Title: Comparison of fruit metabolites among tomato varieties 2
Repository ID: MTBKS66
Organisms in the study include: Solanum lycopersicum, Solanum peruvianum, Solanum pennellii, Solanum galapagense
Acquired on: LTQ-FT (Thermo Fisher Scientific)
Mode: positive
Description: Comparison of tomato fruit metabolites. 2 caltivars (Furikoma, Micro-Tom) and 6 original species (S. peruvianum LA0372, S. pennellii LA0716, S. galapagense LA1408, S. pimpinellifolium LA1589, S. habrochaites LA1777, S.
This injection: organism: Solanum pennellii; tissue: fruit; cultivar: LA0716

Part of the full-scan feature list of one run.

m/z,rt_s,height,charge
689.699,2513,2.0e4,-
485.216,2513,1.9e4,-
464.280,2513,1.7e4,-
824.293,2513,1.5e4,-
142.098,2517,1.4e4,-
485.312,2519,1.5e4,-
1069.552,2523,1.7e4,-
461.275,2523,1.6e4,-
373.223,2523,1.2e4,-
443.264,2525,1.0e5,1
478.302,2525,4.3e4,-
381.036,2525,2.8e4,-
499.231,2525,1.3e4,-
552.429,2527,3.0e4,-
492.281,2528,7.6e4,-
877.611,2528,1.8e4,-
513.211,2528,1.7e4,-
345.282,2528,1.4e4,-
520.313,2528,1.4e4,-
492.274,2528,1.2e4,-
551.416,2528,1.2e4,-
236.184,2530,8.9e4,-
457.244,2530,6.0e4,1
1084.537,2530,1.5e4,-
836.540,2530,1.4e4,-
457.238,2530,1.4e4,-
540.938,2530,1.1e4,-
382.030,2532,2.0e4,-
379.039,2534,9.4e4,-
705.423,2534,1.3e4,-
377.042,2536,9.7e4,-
876.608,2536,3.8e4,-
464.286,2536,3.6e4,-
311.222,2536,3.3e4,-
429.249,2538,1.0e5,1
910.541,2538,7.9e4,1
380.029,2538,3.3e4,-
1055.538,2538,2.9e4,-
893.514,2538,2.7e4,-
339.346,2538,2.6e4,-
